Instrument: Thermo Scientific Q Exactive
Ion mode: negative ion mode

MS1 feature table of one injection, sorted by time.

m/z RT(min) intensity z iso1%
123.963 10.81 3.7e5 - -
102.056 10.81 2.4e5 - -
116.031 10.81 1.1e5 - -
179.067 10.82 1.1e5 - -
130.134 10.83 1.2e5 - -
130.040 10.86 1.2e5 - -
123.963 10.87 3.3e5 - -
179.989 10.87 1.2e5 - -
116.031 10.88 2.0e5 1 9
116.113 10.89 1.5e5 - -
124.051 10.92 3.0e5 - -
116.111 10.92 2.3e5 - -
180.143 10.92 1.2e5 - -
141.070 10.94 1.1e5 - -
123.963 10.96 2.7e5 - -
538.166 10.98 1.1e5 - -
116.032 11.00 2.7e5 - -
537.664 11.00 1.9e5 - -
119.947 11.05 1.7e5 - -
93.034 11.06 1.3e5 - -
116.032 11.07 2.9e5 - -
141.070 11.07 1.2e5 - -
116.031 11.10 3.5e5 - -
116.111 11.10 2.3e5 - -
514.672 11.10 2.0e5 2 55
262.069 11.12 2.8e5 - -
525.664 11.16 3.9e5 2 47
124.052 11.20 2.7e5 - -
327.063 11.20 2.0e5 - -
123.964 11.20 2.8e5 - -
140.964 11.21 1.3e5 - -
116.031 11.24 3.8e5 - -
172.958 11.25 1.3e5 - -
278.000 11.25 1.1e5 - -
235.953 11.26 2.7e5 - -
225.015 11.27 4.4e5 - -
180.144 11.27 1.6e5 - -
208.934 11.27 1.3e5 - -
141.070 11.27 1.3e5 - -
116.111 11.28 4.1e5 - -
124.051 11.28 3.1e5 - -
502.166 11.28 1.6e5 2 34
124.984 11.28 1.5e5 - -
116.033 11.29 3.3e5 - -
513.664 11.29 2.8e5 2 43
163.040 11.29 2.0e5 - -
119.050 11.29 1.5e5 - -
222.015 11.29 1.4e5 - -
123.963 11.29 3.1e5 - -
179.990 11.29 1.5e5 - -
140.964 11.29 1.3e5 - -
166.014 11.30 1.1e5 - -
180.142 11.31 1.3e5 - -
501.665 11.32 3.4e5 - -
524.656 11.33 3.4e5 2 48
162.839 11.33 3.5e5 - -
160.842 11.33 3.4e5 - -
209.949 11.33 2.8e5 - -
183.004 11.33 1.7e5 - -
179.988 11.34 1.3e5 - -
116.031 11.36 4.5e5 - -
123.962 11.36 3.3e5 - -
140.963 11.37 1.4e5 - -
273.000 11.38 1.2e5 - -
116.111 11.39 4.5e5 - -
418.000 11.39 1.4e5 - -
180.144 11.39 1.1e5 - -
116.030 11.40 3.6e5 - -
123.962 11.40 3.3e5 - -
127.001 11.40 1.1e5 - -
124.050 11.40 2.2e5 - -
116.112 11.42 4.7e5 - -
141.071 11.42 1.4e5 - -
124.050 11.43 1.8e5 - -
140.964 11.44 1.6e5 - -
162.839 11.44 3.3e5 - -
160.842 11.44 3.2e5 - -
210.999 11.47 2.2e5 - -
156.990 11.48 6.6e5 - -
116.112 11.49 5.3e5 - -
138.019 11.49 4.2e5 - -
142.020 11.49 5.1e5 - -
116.030 11.50 3.2e5 - -
141.070 11.50 1.5e5 - -
116.032 11.51 5.2e5 - -
500.657 11.51 1.1e5 2 46
116.112 11.53 5.1e5 - -
123.964 11.53 4.6e5 - -
116.031 11.55 5.8e5 - -
352.121 11.55 4.0e5 1 13
290.103 11.55 2.3e5 - -
203.023 11.55 7.1e5 1 7
116.111 11.55 5.8e5 - -
124.051 11.55 4.7e5 - -
123.962 11.55 4.3e5 - -
487.649 11.55 1.1e5 2 43
263.068 11.56 1.2e5 - -
217.003 11.57 8.5e5 - -
198.074 11.57 6.5e5 1 8
92.975 11.57 3.4e5 - -
